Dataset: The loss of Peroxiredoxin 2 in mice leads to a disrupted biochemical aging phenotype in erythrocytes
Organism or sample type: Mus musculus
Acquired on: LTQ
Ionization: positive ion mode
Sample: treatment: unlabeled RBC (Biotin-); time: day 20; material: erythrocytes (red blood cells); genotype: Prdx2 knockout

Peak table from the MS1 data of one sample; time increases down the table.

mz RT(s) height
891.0 342 1.5e4
774.1 342 1.5e4
851.5 342 1.5e4
341.3 342 1.4e4
309.3 342 1.1e4
514.4 342 1.1e4
346.2 342 3.8e4
475.4 342 3.1e4
860.5 342 1.7e4
848.4 342 1.7e4
922.4 342 1.2e4
687.8 342 1.2e4
821.6 342 1.2e4
906.4 342 9.9e3
942.0 342 9.4e3
418.5 343 5.9e4
793.7 343 5.2e4
434.4 343 4.2e4
721.5 343 3.8e4
406.4 343 3.5e4
409.4 343 3.3e4
643.6 343 3.1e4
288.2 343 1.8e4
481.7 343 1.2e4
917.7 343 1.1e4
441.3 343 6.2e4
798.5 343 3.4e4
801.6 343 3.3e4
342.2 343 1.4e4
712.5 343 1.0e4
909.8 343 9.5e3
347.2 344 2.1e4
416.2 344 1.7e4
242.2 344 1.7e4
852.8 344 1.3e4
584.5 344 9.2e3
510.6 344 9.1e3
677.6 344 8.7e3
384.3 344 5.7e4
818.3 344 2.4e4
546.4 344 2.2e4
859.2 344 1.4e4
778.1 344 1.3e4
526.2 344 1.2e4
914.9 344 1.2e4
437.7 344 1.1e4
819.4 344 3.2e4
780.4 344 2.1e4
916.1 344 2.1e4
912.4 344 1.8e4
637.7 344 1.7e4
672.4 344 1.6e4
540.4 344 1.6e4
926.4 344 1.3e4
467.3 344 1.2e4
311.6 344 1.1e4
497.4 344 1.0e4
822.4 345 3.5e4
390.5 345 3.4e4
457.6 345 3.0e4
706.0 345 3.0e4
829.1 345 2.2e4
337.1 345 2.1e4
227.0 345 1.9e4
496.1 345 1.9e4
850.5 345 1.8e4
352.2 345 1.3e4
589.7 345 1.1e4
656.3 345 1.1e4
247.2 345 1.0e4
695.6 345 9.5e3
452.2 345 3.7e4
408.4 345 3.7e4
385.4 345 3.2e4
434.3 345 2.7e4
862.4 345 2.2e4
720.4 345 2.1e4
496.4 345 1.4e4
680.8 345 1.2e4
841.5 346 3.8e4
565.8 346 3.4e4
842.1 346 2.6e4
337.7 346 2.3e4
863.3 346 2.2e4
365.6 346 1.7e4
308.1 346 1.5e4
317.2 346 1.3e4
263.3 346 1.1e4
261.3 346 1.1e4
105.0 346 8.4e3
386.1 346 3.0e4
364.2 346 1.9e4
349.2 346 1.8e4
567.4 346 1.7e4
244.2 346 1.6e4
216.2 346 1.6e4
221.1 346 1.5e4
236.1 346 1.4e4
777.4 346 1.2e4
597.2 346 1.2e4
914.3 346 1.2e4
243.2 346 1.1e4
116.2 346 9.3e3
951.9 346 8.3e3
360.3 347 6.1e4
344.0 347 6.1e4
386.3 347 2.4e4
207.1 347 2.2e4
320.2 347 2.1e4
861.3 347 1.4e4
294.2 347 1.3e4
262.2 347 1.1e4
520.3 347 1.0e4
775.8 347 1.0e4
909.4 347 1.0e4
446.3 347 8.7e3
963.7 347 1.8e4
608.6 347 1.8e4
872.4 347 1.6e4
416.5 347 1.5e4
524.3 347 1.2e4
649.5 347 8.8e3
576.8 347 8.3e3
345.2 347 2.5e4
611.2 347 9.8e3
585.1 348 5.1e4
343.3 348 2.7e4
831.1 348 2.4e4
378.3 348 1.9e4
489.4 348 1.8e4
179.2 348 1.6e4
348.2 348 1.4e4
579.6 348 1.2e4
276.1 348 1.1e4
910.6 348 1.0e4
478.0 348 2.7e4
431.4 348 2.3e4
538.2 348 1.6e4
886.4 348 1.5e4
170.2 348 1.4e4
717.5 348 1.4e4
438.4 348 1.1e4
550.5 348 9.3e3
186.1 349 3.6e4
871.6 349 2.7e4
177.1 349 2.0e4
476.3 349 1.5e4
820.5 349 1.3e4
670.4 349 1.3e4
237.1 349 1.3e4
115.1 349 1.0e4
916.7 349 9.1e3
870.8 349 2.9e4
854.5 349 2.8e4
672.4 349 1.5e4
906.4 349 1.1e4
773.5 349 3.2e4
587.2 349 1.8e4
231.2 349 1.6e4
296.1 349 1.3e4
503.3 349 1.2e4
856.6 349 1.2e4
334.2 349 1.2e4
119.0 349 1.0e4
206.2 350 2.7e4
188.1 350 1.5e4
410.4 350 4.6e4
370.1 350 3.1e4
853.5 350 2.7e4
899.9 350 1.8e4
821.6 350 1.8e4
495.6 350 1.7e4
642.4 350 1.4e4
600.4 350 1.3e4
927.8 350 1.3e4
501.6 350 9.7e3
667.5 351 2.0e4
540.3 351 1.4e4
615.6 351 1.4e4
306.5 351 1.3e4
848.8 351 1.3e4
689.9 351 1.3e4
153.2 351 1.1e4
650.2 351 1.1e4
749.6 351 9.1e3
604.5 351 4.9e4
897.4 351 4.2e4
412.3 351 3.5e4
409.4 351 3.0e4
273.2 351 2.3e4
240.2 351 1.9e4
838.3 351 1.9e4
874.0 351 1.7e4
336.5 351 1.7e4
635.4 351 1.6e4
881.4 351 1.3e4
888.5 351 1.1e4
690.4 351 1.0e4
599.4 351 1.0e4
162.1 351 1.0e4
238.3 351 9.6e3
645.6 351 3.0e4
554.4 351 1.9e4
827.2 351 1.7e4
251.2 351 1.6e4
598.4 351 1.6e4
610.1 351 1.6e4
274.2 351 1.4e4
670.9 351 1.4e4
214.2 351 1.3e4
347.3 351 9.9e3
145.2 351 8.5e3
791.5 352 3.0e4
869.9 352 2.6e4
926.8 352 2.5e4
882.4 352 2.3e4
829.6 352 2.1e4
290.2 352 1.8e4
479.0 352 1.8e4
331.1 352 1.6e4
374.3 352 1.5e4
289.2 352 1.4e4
515.4 352 1.3e4
458.3 352 1.2e4
261.2 352 1.1e4
250.1 352 1.0e4
465.3 352 9.9e3
714.5 352 9.8e3
673.0 352 9.5e3
282.5 352 9.3e3
916.1 352 9.1e3
864.5 352 8.7e3
736.5 352 8.6e3
453.9 352 5.7e4
579.5 352 5.0e4
284.3 352 3.4e4
601.5 352 2.7e4
971.2 352 2.7e4
882.8 352 2.6e4
510.3 352 2.2e4
876.3 352 1.9e4
337.3 352 1.8e4
332.3 352 1.7e4
776.5 352 1.7e4
194.1 352 1.5e4
225.2 352 1.4e4
471.4 352 1.3e4
612.0 352 1.3e4
850.3 352 1.2e4
143.1 352 1.1e4
706.9 352 9.8e3
543.4 352 9.0e3
616.3 352 8.3e3
867.7 353 3.9e4
195.0 353 3.2e4
557.4 353 2.9e4
466.2 353 2.6e4
926.4 353 2.4e4
866.7 353 2.0e4
717.8 353 1.7e4
697.5 353 1.7e4
556.2 353 1.4e4
192.1 353 1.2e4
581.9 353 1.2e4
319.2 353 9.2e3
535.5 353 3.9e4
675.4 353 3.7e4
825.5 353 3.5e4
558.1 353 2.9e4
927.3 353 2.3e4
423.3 353 2.2e4
357.3 353 2.1e4
842.5 353 1.4e4
614.3 353 1.3e4
340.3 353 1.1e4
710.9 353 1.1e4
560.1 353 1.0e4
617.7 353 9.0e3
830.5 353 5.1e4
149.0 353 4.3e4
463.9 353 2.9e4
625.5 353 2.6e4
827.5 353 2.6e4
807.3 353 2.1e4
520.4 353 1.7e4
424.3 353 1.0e4
628.5 353 8.8e3
459.5 353 8.4e3
422.2 354 4.5e4
491.5 354 4.3e4
826.0 354 4.3e4
794.6 354 3.3e4
404.4 354 2.9e4
784.0 354 2.7e4
403.5 354 2.2e4
911.7 354 2.0e4
793.5 354 1.8e4
536.1 354 1.7e4
823.9 354 1.3e4
343.4 354 1.1e4
644.0 354 1.1e4
263.2 354 1.0e4
193.1 354 8.6e3
880.2 354 8.6e3
805.1 354 5.0e4
826.6 354 2.3e4
918.0 354 1.3e4
720.0 354 1.1e4
503.5 354 1.0e4
387.4 355 3.4e4
896.6 355 2.7e4
777.7 355 2.0e4
887.8 355 1.3e4
920.7 355 1.3e4
138.2 355 9.7e3
184.2 356 2.5e4
409.4 356 2.0e4
849.4 356 1.8e4
431.3 356 1.6e4
614.1 356 1.3e4
816.5 356 6.3e4
644.6 356 1.8e4
278.5 356 1.6e4
127.2 356 1.0e4
956.5 357 2.1e4
796.5 357 1.9e4
861.5 357 1.5e4
818.9 357 1.4e4
925.6 357 1.4e4
144.2 357 1.2e4
633.9 357 9.8e3
643.2 357 3.0e4
817.6 357 2.7e4
955.7 357 2.0e4
862.4 357 1.4e4
963.7 357 1.3e4
940.9 357 1.0e4
778.3 358 1.1e4
118.2 358 1.0e4
633.4 358 1.0e4
253.1 358 9.6e3
842.1 358 9.1e3
318.3 358 8.7e3
227.2 358 1.7e4
860.1 358 1.7e4
628.1 358 1.4e4
635.0 358 1.4e4
905.6 358 1.0e4
839.5 358 9.8e3
855.4 358 9.5e3
372.3 358 8.6e3
701.5 358 4.5e4
330.0 358 2.8e4
209.1 358 2.7e4
738.3 358 1.4e4
466.4 358 1.3e4
366.3 358 1.3e4
255.2 358 1.3e4
852.4 358 1.1e4
373.4 358 9.9e3
228.4 358 9.7e3
835.5 359 6.1e4
662.6 359 3.9e4
723.5 359 2.9e4
963.3 359 1.6e4
724.8 359 1.2e4
732.7 359 1.0e4
304.0 359 9.5e3
623.6 359 4.2e4
414.1 359 3.6e4
665.0 359 3.2e4
844.7 359 2.2e4
682.7 359 2.1e4
687.5 359 1.7e4
652.5 359 1.7e4
679.6 359 1.6e4
705.5 359 1.6e4
134.2 359 1.6e4
226.2 359 1.1e4
340.9 359 1.0e4
612.3 359 9.9e3
721.6 359 9.1e3
141.1 359 8.7e3
446.2 359 8.5e3
834.6 360 4.8e4
524.7 360 2.6e4
747.9 360 2.3e4
503.2 360 1.8e4
479.4 360 1.5e4
349.4 360 1.3e4
616.4 360 1.3e4
527.5 360 1.2e4
508.2 360 1.2e4
132.2 360 1.2e4
591.5 360 9.8e3
987.6 360 9.8e3
579.2 360 8.8e3
799.5 360 5.5e4
494.9 360 5.0e4
819.3 360 4.1e4
